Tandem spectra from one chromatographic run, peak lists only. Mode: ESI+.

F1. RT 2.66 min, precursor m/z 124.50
55.0545 27
58.0666 45
59.0488 56
60.0448 31
65.0386 43
67.0546 14
69.0698 16
73.0636 52
77.0399 32
79.0535 21
81.0696 30
91.0547 39
93.0678 19
97.0646 12
105.0701 12
108.0782 13
109.0117 15
115.0578 12
118.0863 100
119.0891 15
121.0316 23
122.0967 15

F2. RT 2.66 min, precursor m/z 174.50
55.0549 27
59.0506 29
65.0397 23
67.0545 26
69.0705 23
77.0375 25
79.0559 24
81.0709 39
91.0555 38
93.0648 34
95.0853 28
105.0712 19
107.0858 20
115.0562 27
118.0878 36
131.0858 21
135.0454 44
135.0959 34
149.0219 100
150.0298 21
159.0780 22
163.0393 49

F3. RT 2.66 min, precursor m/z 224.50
57.0691 18
69.0692 36
81.0693 18
91.0545 18
111.1168 29
119.0859 24
121.0290 22
121.0988 18
128.0610 19
129.0695 26
133.1034 21
145.1011 28
149.0242 100
177.0565 18
177.1285 24
203.1386 19
205.1592 92
206.1596 19
209.1523 19
217.1948 17
219.1735 34
220.1809 29

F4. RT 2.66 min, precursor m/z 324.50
59.0587 100
111.1138 41
112.8939 72
114.8929 42
117.0685 40
123.1163 45
153.0734 33
174.9909 34
179.0895 39
197.9266 89
199.1667 55
204.1071 35
249.1794 33
269.2169 32
287.2231 52
288.1959 34
293.8739 44
307.2665 37
309.2376 33
313.1824 54
313.2632 49
321.8987 44

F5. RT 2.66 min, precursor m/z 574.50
112.8964 100
114.8939 49
221.0882 66
222.0897 48
262.7667 68
295.0990 69
296.0954 52
336.6890 49
338.6819 49
340.6947 42
356.0735 69
369.1263 44
484.5717 50
488.5686 50
492.5860 38
520.5038 39
536.1849 44
549.6038 36
551.2240 80
552.2170 68
553.1935 54
564.1005 36

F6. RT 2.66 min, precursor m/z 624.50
112.8946 8
221.0830 10
260.7589 6
262.7526 6
266.9989 13
268.0067 5
281.0539 13
295.1079 10
334.6948 6
355.0705 73
356.0662 25
357.0724 15
371.1136 7
415.0439 6
417.0488 6
607.2346 9
609.2733 11
610.1845 100
611.1839 65
612.1852 27
613.1786 8
614.1779 10

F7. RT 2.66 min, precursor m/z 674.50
112.8947 72
114.8935 18
221.0865 37
260.7693 24
262.7558 26
267.0094 13
281.0543 19
296.1019 13
334.6974 15
336.6908 26
341.0184 66
343.0101 22
355.0692 56
356.0716 16
369.1169 19
429.0977 100
430.0912 62
431.0870 24
432.0872 14
635.5532 12
654.4008 17
666.4429 17

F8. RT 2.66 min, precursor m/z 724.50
112.8953 100
114.8938 73
260.7498 33
262.7515 61
264.7600 50
320.7212 18
334.6890 44
336.6864 50
482.5686 22
486.5665 22
488.5779 45
490.5309 23
496.5630 23
556.5054 32
562.4849 32
602.4673 17
643.4711 77
700.2314 27
706.1110 27
706.3625 68
708.3672 54
714.6594 18

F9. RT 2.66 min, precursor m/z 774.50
112.8945 42
114.8938 17
281.0493 22
282.0513 20
283.0485 14
334.6899 14
336.6869 26
355.0672 13
398.6706 16
429.0819 28
505.0930 13
560.4911 21
622.4351 13
636.4026 18
712.3445 33
758.2112 100
758.2699 16
759.2297 90
760.2214 94
761.2164 54
762.2255 23
763.2014 13

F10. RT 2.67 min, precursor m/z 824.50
112.8934 62
114.8882 40
264.7573 22
334.6897 31
336.6898 12
338.6986 25
341.0075 38
355.0687 100
358.0929 26
476.5687 7
506.5494 8
520.6252 8
522.5170 23
558.4774 12
562.4849 16
607.5042 33
614.4439 34
630.4543 17
674.4659 35
706.3512 27
712.3582 18
732.3690 18

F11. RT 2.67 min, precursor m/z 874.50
112.8958 83
114.8898 86
482.5531 44
484.5537 77
486.5593 50
526.5033 46
556.4673 47
560.5090 95
564.5837 47
594.5591 74
611.4824 74
620.4378 100
632.4133 63
634.4208 50
638.4511 50
673.4540 52
676.3965 52
678.3888 52
690.3703 79
710.3448 80
854.2582 44
864.8538 59

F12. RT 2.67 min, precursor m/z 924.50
260.7611 5
356.0807 5
484.5488 7
486.5510 6
632.4275 7
634.4108 9
645.4537 5
692.3756 6
694.3638 13
706.3590 22
710.3521 17
712.3380 14
747.4122 8
768.3092 6
784.2927 6
837.2792 6
842.2476 6
907.2128 11
910.2313 11
920.3257 9
922.0154 100
922.9869 20

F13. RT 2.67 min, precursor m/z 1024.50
112.8960 25
114.8890 3
334.6793 25
336.6950 20
486.5229 18
708.3757 15
710.3640 18
786.2516 15
826.2575 8
848.2999 8
854.2788 16
868.2296 32
963.2496 25
994.1139 26
1001.2289 43
1008.0659 100
1010.0843 57
1012.0864 26
1012.1342 30
1014.0504 17

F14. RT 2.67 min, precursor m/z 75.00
51.0221 3
52.0171 3
53.0004 13
53.0378 6
55.0532 9
56.0471 4
58.9905 3
59.0553 82
60.0434 100
61.0293 6
61.0429 3
65.0373 3
67.0513 4
68.0446 6
69.0429 16
73.0644 3

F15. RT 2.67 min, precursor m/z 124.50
55.0539 19
58.0646 48
59.0500 43
59.0724 20
60.0439 26
65.0385 37
67.0542 13
72.0797 11
73.0641 28
77.0391 19
78.0380 10
79.0536 16
81.0705 18
91.0543 29
93.0663 13
105.0690 13
109.0121 11
115.0516 14
118.0857 100
119.0877 12
120.0501 12
121.0286 20

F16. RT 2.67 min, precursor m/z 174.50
59.0477 51
67.0521 43
69.0703 36
73.0659 51
81.0684 74
91.0532 47
93.0658 37
95.0834 41
107.0840 36
115.0535 47
118.0854 70
128.0588 46
135.0434 53
135.1054 58
137.1030 37
149.0240 100
153.0818 37
153.1333 44
159.0776 33
163.0376 43
170.0967 40
171.1359 35

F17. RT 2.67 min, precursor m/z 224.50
57.0701 19
69.0699 29
91.0541 18
111.1163 20
115.0539 16
119.0829 16
129.0685 26
141.0007 18
145.0992 29
149.0225 91
159.0656 25
161.0960 19
177.1254 19
203.1399 35
205.1573 100
206.1583 29
207.1717 24
209.1523 16
214.0894 16
217.1954 15
219.1765 35
220.1799 31

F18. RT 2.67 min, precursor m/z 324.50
59.0581 87
98.9865 47
111.1185 51
112.8953 100
114.8954 83
174.9966 52
197.9286 91
199.1709 61
213.1531 66
239.1487 72
267.1942 47
269.2434 53
275.2039 89
281.0432 48
285.1425 48
293.8760 59
295.1936 56
301.1326 47
303.2218 50
309.3017 50
315.2414 45
318.1190 58

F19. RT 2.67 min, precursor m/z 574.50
97.1056 16
112.8959 100
114.8931 66
147.0656 20
207.0284 24
212.8374 28
221.0889 54
223.0688 38
227.1839 17
260.7608 36
262.7555 18
264.7556 41
280.8082 19
281.0515 33
295.1194 24
297.1073 24
355.0529 21
370.6525 16
371.1149 16
372.6571 22
484.5657 31
535.1691 39

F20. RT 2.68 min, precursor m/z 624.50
112.8957 8
114.8945 6
221.0833 21
222.0828 8
262.7588 6
267.0015 13
281.0486 12
282.0625 8
336.6890 6
338.6931 6
355.0686 46
356.0695 16
357.0666 10
400.9870 6
415.0295 10
609.2914 9
610.1869 100
611.1821 54
612.1885 64
613.1909 18
614.2025 8
615.1921 7

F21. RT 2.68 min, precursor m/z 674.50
112.8923 28
114.8905 21
221.0804 21
260.7647 14
281.0449 25
295.1072 14
334.6975 18
341.0170 47
355.0655 41
356.0703 17
357.0642 14
369.1268 13
429.0819 100
430.0873 34
431.0852 38
482.5688 21
484.5656 36
488.5470 13
558.5065 21
618.4346 12
656.5706 12
668.4866 12

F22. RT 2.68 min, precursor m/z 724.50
112.8932 100
114.8911 68
260.7565 80
262.7531 57
264.7527 15
266.7557 15
286.8084 16
334.6962 64
336.6825 52
338.6895 73
340.6873 34
360.6821 27
370.6576 54
468.5739 86
484.5533 41
486.5668 82
492.6009 41
544.4941 33
562.4852 55
584.4880 56
618.4346 23
640.4514 24

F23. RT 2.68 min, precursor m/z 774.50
112.8934 24
262.7619 15
281.0472 10
334.6839 13
336.6931 13
355.0715 22
429.0911 39
488.5595 11
503.1017 25
504.0916 15
550.5316 12
620.4311 12
632.4015 12
758.2262 76
758.5349 14
759.1924 21
759.2355 64
760.2197 100
761.2252 78
762.2026 16
763.2034 17
763.2994 10

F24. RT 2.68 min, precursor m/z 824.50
112.8988 86
114.8949 47
336.6896 100
355.0678 94
429.0836 45
470.5701 80
488.5439 48
494.5692 44
503.1100 48
508.5892 39
510.5786 39
624.4479 43
634.4255 44
638.4087 44
692.3798 45
708.3461 57
712.3549 35
786.1376 37
788.2295 36
806.2894 49
807.5853 37
822.2518 37

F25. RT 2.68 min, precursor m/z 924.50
112.8978 12
114.8926 9
429.0826 14
503.1131 6
634.4113 7
638.4016 7
689.4323 8
691.4258 15
706.3533 8
708.3489 20
710.3446 9
714.3465 12
748.3242 8
875.2437 9
884.2205 6
906.2566 21
907.2462 21
908.2436 26
909.2508 15
914.2115 12
921.3267 11
922.0051 100

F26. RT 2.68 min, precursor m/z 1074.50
112.8954 19
114.8947 10
221.0926 5
264.7711 23
708.3461 38
868.2551 42
888.2440 42
973.1862 44
976.1314 99
990.0800 44
994.1190 100
1004.1364 45
1008.1234 22
1053.1425 23
1060.1985 11

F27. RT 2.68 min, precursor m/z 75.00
51.0238 4
53.0027 13
53.0393 3
55.0192 2
55.0545 8
56.0501 2
57.0364 3
58.0284 2
59.0547 31
60.0447 100
61.0307 9
61.0465 3
65.0383 5
67.0564 3
69.0452 20
70.0650 4

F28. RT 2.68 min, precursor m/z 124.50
55.0551 28
58.0659 56
59.0498 76
59.0716 31
60.0445 29
65.0399 34
67.0551 25
73.0653 47
77.0397 38
79.0542 45
81.0701 45
91.0546 40
93.0369 20
95.0846 20
103.0534 22
107.0655 26
109.0679 25
111.0791 19
114.0924 20
115.0695 22
118.0870 100
121.0303 36

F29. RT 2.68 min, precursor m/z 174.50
55.0535 24
59.0498 26
67.0531 23
69.0685 25
73.0637 24
77.0371 21
79.0540 32
81.0688 52
91.0527 25
93.0697 29
95.0852 23
105.0327 29
115.0530 41
118.0854 42
123.0794 24
131.0854 29
135.0431 39
149.0229 100
153.1262 23
156.0849 31
161.0959 25
170.0966 39

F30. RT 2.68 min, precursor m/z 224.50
69.0694 14
111.1156 27
129.0696 20
133.0991 14
135.1161 16
141.0002 15
149.0239 64
159.0653 30
165.0617 14
177.0534 18
177.1268 15
205.1588 100
206.1612 17
207.0339 16
207.1763 19
209.1528 21
213.1822 18
214.0930 20
217.1076 17
217.1887 20
219.1740 38
220.1818 60

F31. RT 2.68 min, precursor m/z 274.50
57.0701 4
121.0267 3
149.0228 100
150.0259 13
175.1100 4
203.1083 3
205.0855 11
229.2148 2
235.2029 3
239.1517 3
255.1683 2
270.2785 3
271.1920 3

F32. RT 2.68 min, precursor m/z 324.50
59.0609 55
69.0700 37
111.1168 81
112.8953 100
151.1052 51
157.0961 41
174.9947 39
181.0843 56
183.1017 54
197.9271 87
199.1743 60
205.1240 43
235.1454 46
237.1446 38
257.2390 41
261.1470 41
264.7661 40
267.1946 51
293.2121 40
311.2915 55
319.2426 54
322.2432 50

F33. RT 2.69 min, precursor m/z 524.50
112.8939 9
147.0652 23
221.0833 19
223.0622 8
262.7537 6
281.0510 100
282.0501 27
283.0469 14
299.0646 11
326.9666 14
341.0141 12
415.0332 17
416.0398 8
417.0294 10
503.1073 38
504.1043 20
505.0981 10
506.1046 8
519.1394 26
520.1378 9
521.1395 10
522.1210 7

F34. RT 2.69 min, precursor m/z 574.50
112.8961 100
114.8935 58
147.0700 33
169.0778 43
221.0899 56
223.0730 31
260.7642 30
262.7589 31
264.7665 34
325.2569 30
334.6924 30
336.6945 38
338.6957 31
355.0928 47
356.0756 43
371.1208 48
459.2754 36
484.6808 27
552.2401 39
558.0826 29
563.0716 30
563.3531 30

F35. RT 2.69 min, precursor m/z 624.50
112.8977 6
147.0645 4
221.0822 9
260.7628 3
266.9951 4
281.0523 11
282.0517 4
295.1088 4
298.0940 4
336.6944 3
355.0699 39
356.0751 11
357.0688 16
372.1071 5
607.2578 5
607.5428 4
609.2766 8
610.1817 100
611.1832 46
612.1846 43
613.1754 14
614.1746 10

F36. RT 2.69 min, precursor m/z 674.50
112.8935 31
114.8898 17
221.0812 43
222.0854 23
223.0667 22
262.7556 18
281.0432 18
334.6960 33
338.6917 27
341.0130 47
342.0153 22
355.0700 82
429.0858 100
430.0909 60
431.0931 45
432.0747 34
443.1484 15
472.5785 36
542.5266 17
638.4443 18
652.1451 14
653.1249 18

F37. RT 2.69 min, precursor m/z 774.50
112.8992 11
114.8935 9
147.0716 10
260.7633 15
264.7550 10
281.0509 21
334.6984 23
336.6900 16
341.0171 12
355.0742 20
466.6626 14
503.1035 28
505.0981 24
536.4958 15
706.3666 17
710.3171 23
758.2213 100
759.2228 32
759.2630 9
760.2200 29
761.2133 12
771.3779 12

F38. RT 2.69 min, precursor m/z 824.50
112.8954 75
114.8913 32
262.7555 25
281.0503 43
334.6949 39
336.6966 29
355.0688 78
430.0934 32
444.6927 25
484.5671 26
519.5948 27
524.5234 54
532.5450 27
549.5312 37
605.7062 29
690.3930 31
696.3729 31
786.2839 22
802.2682 22
805.3513 44
811.2456 100
822.3776 22

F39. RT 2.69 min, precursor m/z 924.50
112.8952 10
338.6785 13
560.4686 11
632.4385 5
634.4077 5
636.4048 7
686.3246 5
694.3730 7
714.3541 11
752.3475 8
780.2878 12
842.2605 8
888.2822 6
901.4545 6
904.2468 17
906.2014 6
906.2524 5
906.3077 10
907.2527 30
909.2607 8
921.1724 8
922.0048 100

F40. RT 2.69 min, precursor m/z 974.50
112.8953 100
114.8916 68
264.7527 19
334.6936 27
340.6914 17
355.0688 34
472.5567 39
484.5657 26
558.4797 71
584.5062 33
638.4194 23
694.3805 32
706.3516 24
856.2022 26
858.2112 35
880.2731 35
932.1610 18
936.1365 27
960.1669 28
963.2283 19
964.1052 19
968.1500 37

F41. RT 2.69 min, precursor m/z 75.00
50.0139 4
51.0222 7
53.0024 20
53.0378 5
55.0536 3
59.0566 80
60.0447 100
61.0284 9
61.0459 4
65.0400 8
66.0452 3
67.0571 3
69.0440 15
70.0487 4
71.0486 2
72.0817 2

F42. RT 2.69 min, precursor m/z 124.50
55.0535 33
58.0646 76
59.0491 82
59.0752 30
60.0438 40
65.0383 46
67.0534 37
69.0685 22
73.0643 38
77.0379 48
79.0531 33
81.0704 35
83.0508 17
91.0529 45
93.0619 34
94.0405 18
105.0707 20
108.0787 16
109.0078 32
115.0787 19
118.0846 100
121.0284 35

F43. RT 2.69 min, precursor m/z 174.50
55.0543 44
59.0490 40
69.0698 49
71.0503 36
73.0639 56
77.0373 41
81.0697 77
91.0548 47
93.0680 49
95.0849 38
107.0836 46
115.0540 40
117.0636 36
118.0858 55
129.0712 35
135.0430 59
135.1076 36
149.0232 100
163.0386 58
163.1265 39
167.1063 36
170.0935 59

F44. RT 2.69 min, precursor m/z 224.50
57.0708 17
69.0710 21
77.0391 16
93.0698 16
119.0849 14
121.1030 16
129.0714 24
133.1011 18
141.0002 18
145.1022 25
149.0240 70
155.0863 16
158.0273 15
191.0034 16
203.1454 14
205.1607 100
206.1618 19
209.1568 14
217.1090 16
217.1586 14
219.1767 37
220.1831 53

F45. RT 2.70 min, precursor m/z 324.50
59.0600 65
111.1178 25
112.8962 47
114.8928 22
117.0671 26
165.0846 23
167.0957 40
191.1053 22
197.9277 100
199.1672 41
211.1626 20
221.1945 26
233.0350 22
245.1954 28
251.1221 19
301.1443 21
303.1427 32
309.1874 21
313.2016 19
315.1573 19
321.9056 39
322.2813 19

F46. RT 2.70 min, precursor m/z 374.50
73.0465 29
74.0474 5
147.0692 4
149.0234 20
199.9245 5
250.9680 20
251.9682 4
252.9702 6
265.0225 9
266.0186 6
266.9992 78
268.0010 24
268.9908 20
281.0513 19
282.0500 5
285.0130 6
355.0690 100
356.0693 49
357.0672 26
358.0693 6
371.1004 52
372.1017 27

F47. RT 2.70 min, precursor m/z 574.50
111.1123 20
112.8933 88
114.8927 99
121.1031 31
151.0806 17
221.0876 67
222.0853 49
223.0831 49
260.7577 73
262.7523 65
281.0401 55
283.0490 24
295.1120 24
310.7464 33
334.6845 26
336.6945 100
355.0688 80
369.1208 55
370.1131 36
372.6624 50
494.5649 21
555.2365 34

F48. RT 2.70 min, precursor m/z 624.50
207.0364 14
221.0806 26
222.0870 5
267.0002 12
281.0508 16
282.0569 7
295.1007 8
355.0706 55
356.0752 26
357.0732 9
358.0708 5
400.9813 6
401.9851 7
415.0382 12
416.0432 6
609.2893 6
610.1838 100
611.1840 51
612.1846 54
613.1932 20
615.1794 6
618.5608 5

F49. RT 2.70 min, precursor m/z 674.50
112.8961 39
114.8911 13
188.8212 25
207.0365 25
221.0862 25
262.7684 19
281.0513 22
295.1052 21
336.6885 15
341.0146 57
342.0079 65
343.0202 25
353.2668 12
355.0745 53
357.0674 16
362.6990 16
429.0858 100
430.0880 53
431.0897 48
542.5019 15
601.5491 12
658.4860 13

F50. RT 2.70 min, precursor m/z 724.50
112.8953 100
114.8935 28
260.7625 58
262.7572 33
264.7665 25
334.6977 68
336.6986 77
486.5596 23
490.5591 22
492.5631 23
520.5282 35
562.4821 36
638.3831 68
668.4935 26
687.7087 40
692.3719 33
693.3608 47
694.4025 27
703.3929 61
714.3839 41
714.9540 27
716.5635 27

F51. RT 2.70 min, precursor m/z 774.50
112.8953 8
114.8925 8
281.0420 36
300.0503 6
336.6904 20
338.6934 15
340.6873 6
355.0741 15
415.0349 20
432.0931 7
470.5542 14
484.5517 11
504.1081 15
560.4704 8
636.4188 21
758.2183 100
759.2214 79
760.2386 57
760.2819 14
761.2199 27
762.2029 14
768.3132 18

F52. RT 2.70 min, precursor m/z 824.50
112.8964 75
114.8940 36
186.8248 21
221.0895 17
260.7623 18
262.7733 18
336.6848 41
340.7029 14
355.0643 50
357.0808 21
376.6610 15
429.0804 31
518.6132 34
551.5013 13
554.6613 18
586.4937 27
626.6446 47
632.4062 71
634.4239 100
668.3840 19
704.3484 30
706.3663 30

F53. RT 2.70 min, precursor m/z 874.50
112.8948 90
114.8913 40
336.6842 60
466.5648 53
537.5527 54
544.5344 33
546.4828 29
558.5004 40
560.4771 29
604.4657 38
618.4138 100
632.3967 35
674.4000 40
674.4367 40
710.3280 25
710.3882 25
778.4934 35
816.3134 35
818.9666 27
850.2632 36
853.2720 36
858.2835 73

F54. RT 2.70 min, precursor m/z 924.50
112.8971 8
338.6934 14
486.5683 6
618.4413 10
632.4453 7
634.4145 7
636.4081 7
692.3534 8
694.3752 12
706.3430 13
710.3469 5
784.2730 5
786.2795 8
788.2806 11
812.2592 6
906.2519 9
907.2792 12
908.2202 18
908.2747 31
909.2985 9
918.2167 12
922.0085 100

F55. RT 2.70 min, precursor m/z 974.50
112.8959 89
558.4861 71
562.4833 47
634.4109 100
692.3815 35
708.3834 44
846.2084 68
858.2297 58
866.2417 39
913.2308 45
918.1808 60
920.1691 40
944.1600 41
953.7137 51
954.2895 51
956.0965 41
957.7173 82
958.1938 72
964.1221 41
968.1343 41
969.2133 67
970.1727 57

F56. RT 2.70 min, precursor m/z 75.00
51.0215 3
53.0014 8
53.0377 5
55.0543 8
58.8776 2
59.0571 100
60.0438 75
60.9858 2
61.0308 13
65.0398 7
69.0435 20
70.0634 4
72.0802 3
73.0674 3

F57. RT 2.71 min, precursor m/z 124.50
55.0541 39
58.0645 70
59.0481 100
59.0720 24
60.0433 37
61.0276 23
65.0379 75
67.0531 33
69.0686 31
73.0644 50
77.0379 54
79.0550 68
81.0688 52
91.0526 82
93.0600 23
105.0702 23
107.0808 20
109.0093 20
118.0848 81
120.0800 27
121.0269 53
122.0956 24

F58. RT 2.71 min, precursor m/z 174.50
55.0536 28
69.0694 27
73.0641 34
77.0384 27
79.0543 25
81.0684 42
91.0538 40
93.0674 42
117.0687 28
118.0881 46
121.0271 29
135.0431 40
135.1100 36
149.0231 100
151.1107 31
152.0606 27
153.1263 34
163.0372 49
163.1199 27
169.0868 33
170.0977 35
171.1453 36

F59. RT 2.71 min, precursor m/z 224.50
69.0690 20
91.0546 17
111.1166 13
119.0865 18
121.1011 14
129.0703 18
135.1172 18
141.0027 18
145.1003 16
147.1199 14
149.0240 73
149.1328 15
159.0666 18
167.0880 17
177.0561 14
177.1256 21
205.1596 100
206.1641 15
214.0908 15
217.1096 14
219.1736 42
220.1836 35

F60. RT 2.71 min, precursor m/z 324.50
59.0590 46
95.0866 35
111.1143 37
112.8965 48
114.8911 31
121.1021 32
123.0802 42
135.1134 32
171.0725 53
192.2083 32
197.9258 100
199.1669 37
207.0780 58
248.9854 39
251.1198 36
269.2063 38
283.0497 58
293.1689 79
301.1976 45
307.2530 43
313.2750 56
316.1259 41

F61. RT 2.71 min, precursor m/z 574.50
112.8941 100
114.8909 47
147.0613 38
221.0825 93
222.0878 31
260.7577 77
262.7574 71
282.0453 39
295.0988 54
297.0867 93
334.6984 30
336.6852 58
338.6804 46
355.0707 71
370.1367 72
371.1066 48
474.9884 36
488.5593 37
534.1724 48
550.2198 39
551.2222 68
559.1071 99

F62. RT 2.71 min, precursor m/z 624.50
112.8940 10
114.8927 4
221.0847 19
222.0844 7
266.9977 12
281.0526 12
282.0552 5
295.1054 4
336.6850 8
355.0684 62
356.0642 25
357.0685 20
371.1095 9
400.9859 10
415.0370 5
577.1307 5
609.2758 6
610.1792 100
611.1812 78
612.1765 55
613.1866 22
614.1812 13

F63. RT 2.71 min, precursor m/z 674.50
112.9021 12
147.0699 9
221.0899 45
223.0561 8
260.7648 25
264.7573 8
281.0514 17
295.1047 9
334.6931 22
338.6934 10
341.0257 89
342.0168 43
343.0202 43
355.0703 91
356.0734 69
414.7074 16
418.6713 11
429.0940 100
430.0928 43
431.0942 16
468.5467 11
560.4704 12

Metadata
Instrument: TripleTOF 5600+
Method: SWATH positive mode
Run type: blank
Project: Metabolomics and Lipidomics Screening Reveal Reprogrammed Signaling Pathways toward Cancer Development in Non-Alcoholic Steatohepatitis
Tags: NASH, HCC, Cancer, Metabolomics
Repository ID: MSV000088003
